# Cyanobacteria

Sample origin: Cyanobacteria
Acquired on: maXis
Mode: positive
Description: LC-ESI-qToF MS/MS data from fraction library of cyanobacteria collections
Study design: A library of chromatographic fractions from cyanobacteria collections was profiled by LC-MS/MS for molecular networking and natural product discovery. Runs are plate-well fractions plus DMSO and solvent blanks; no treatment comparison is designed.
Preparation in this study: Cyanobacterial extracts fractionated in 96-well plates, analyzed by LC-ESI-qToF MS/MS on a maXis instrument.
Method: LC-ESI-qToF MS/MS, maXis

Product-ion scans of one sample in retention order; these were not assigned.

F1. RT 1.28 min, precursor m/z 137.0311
strong (30-100%): 97.9927 / 106.9981 / 116.0039
medium (10-30%): 116.9690 / 125.0074 / 134.9400
weak (0-10%): 59.0548 / 90.9825 / 94.0637 / 98.9732 / 100.0036 / 107.9973 / 116.0388 / 116.9991 / 117.0917 / 118.0218 / 118.9274 / 119.0035 / 119.9606 / 121.0049 / 126.0281 / 132.0394 / 135.0570

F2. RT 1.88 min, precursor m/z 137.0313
strong (30-100%): 97.9928 / 106.9976 / 116.0035
medium (10-30%): 108.0011 / 116.9285 / 134.9786
weak (0-10%): 90.0161 / 95.9788 / 97.9564 / 98.9161 / 98.9893 / 99.9879 / 108.9912 / 116.9650 / 121.0227 / 121.8892 / 124.9693 / 125.0116 / 127.0068 / 131.0034

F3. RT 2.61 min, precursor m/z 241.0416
strong (30-100%): 162.9719
medium (10-30%): 180.9819
weak (0-10%): 120.8995 / 123.1113 / 126.0526 / 127.0243 / 134.9205 / 137.9380 / 142.9739 / 152.9496 / 160.9480 / 163.0347 / 163.9754 / 164.9674 / 178.9487 / 181.9831 / 183.0078 / 190.9132 / 193.9198 / 193.9946 / 197.0161 / 197.9791 / 199.9977 / 205.9409 / 208.9049 / 216.9846 / 221.0109 / 223.1227

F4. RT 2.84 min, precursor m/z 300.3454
strong (30-100%): 98.0388 / 117.9158 / 123.1135 / 136.0046 / 140.1411 / 147.1111 / 162.9707 / 171.1206 / 179.9610 / 186.1255 / 193.1362 / 197.9778 / 202.0832 / 203.9322 / 209.1467 / 220.9297 / 222.0152 / 223.9365 / 232.2765 / 233.1813 / 242.9805 / 244.9265 / 247.8790 / 257.2420 / 257.9747 / 259.1761 / 275.1939 / 298.3113

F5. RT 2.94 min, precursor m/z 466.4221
strong (30-100%): 412.2827 / 413.2863 / 430.2926 / 448.3045
medium (10-30%): 173.1284 / 337.2506 / 431.2974 / 449.3081 / 464.7392
weak (0-10%): 133.0978 / 161.1290 / 163.1113 / 195.0103 / 211.1487 / 213.0850 / 228.1540 / 229.1584 / 319.2374 / 338.2568 / 347.9131 / 350.7999 / 368.0925 / 373.8719 / 380.8930 / 397.9082 / 413.1300 / 429.1033 / 432.3098

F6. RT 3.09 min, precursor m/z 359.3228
strong (30-100%): 133.0838 / 153.0552 / 167.0726 / 174.9007 / 190.0421 / 200.9949 / 207.0990 / 212.9950 / 221.0343 / 237.8696 / 242.1122 / 247.2491 / 262.1385 / 279.1929 / 280.0951 / 280.9001 / 282.9001 / 291.9498 / 294.8681 / 295.0493 / 300.7725 / 302.7675 / 320.9013 / 321.8969 / 338.1118 / 339.0566 / 357.1546 / 357.2900

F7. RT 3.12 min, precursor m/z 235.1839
strong (30-100%): 69.9317 / 114.9519 / 122.0599 / 132.9004 / 149.0775 / 154.9471 / 156.1038 / 157.0776 / 157.1000 / 158.0351 / 162.9697 / 163.9716 / 177.1319 / 179.1028 / 179.9642 / 180.9817 / 191.9427 / 192.0862 / 195.9563 / 200.9329 / 204.0882 / 205.0874 / 211.1023 / 213.9257 / 215.0302 / 215.9856 / 218.9696 / 231.0400

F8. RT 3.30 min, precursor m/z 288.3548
strong (30-100%): 106.0863 / 107.0705 / 125.0201 / 130.9666 / 137.0162 / 158.1424 / 162.9413 / 166.8619 / 168.0028 / 178.9408 / 210.1322 / 212.9895 / 221.2359 / 222.1012 / 222.9087 / 239.0410 / 240.9156 / 240.9805 / 244.1951 / 250.0679 / 263.9272 / 263.9498 / 270.0378 / 272.8513 / 286.0864 / 286.1638 / 286.1942 / 286.3058

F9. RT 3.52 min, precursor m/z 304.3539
strong (30-100%): 122.0816 / 123.0360 / 123.0868 / 141.0855 / 149.1407 / 161.9973 / 165.1460 / 167.0751 / 171.0292 / 174.0278 / 201.0458 / 212.9513 / 222.9499 / 223.1253 / 225.1127 / 227.0669 / 228.9814 / 232.8527 / 251.9215 / 251.9468 / 259.2365 / 263.8782 / 274.9155 / 282.9101 / 287.1574 / 287.2282 / 292.0381 / 302.2636

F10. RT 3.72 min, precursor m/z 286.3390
strong (30-100%): 268.2620
weak (0-10%): 63.9440 / 100.0740 / 108.0571 / 116.1094 / 140.9581 / 174.0989 / 187.0470 / 196.9609 / 197.0698 / 220.9294 / 221.1588 / 222.0862 / 223.1761 / 224.2358 / 232.9259 / 235.1212 / 238.1400 / 244.9337 / 260.2184 / 260.3147 / 260.9059 / 262.9191 / 263.2581 / 269.2648 / 270.2765 / 270.9378 / 284.2902

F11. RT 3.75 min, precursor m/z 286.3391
strong (30-100%): 268.2625
medium (10-30%): 269.2659
weak (0-10%): 100.0760 / 172.0777 / 198.9691 / 284.2981

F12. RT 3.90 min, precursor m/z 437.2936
strong (30-100%): 226.9447 / 233.8811 / 280.8858 / 290.8090 / 301.9065 / 310.2179 / 317.6588 / 318.8660 / 318.9051 / 326.8733 / 330.0078 / 338.8817 / 339.4095 / 340.8594 / 342.9940 / 345.8456 / 346.9124 / 352.9065 / 355.9341 / 363.1385 / 365.3531 / 374.8873 / 377.9926 / 381.4283 / 383.8773 / 392.3703 / 406.7158 / 408.8218
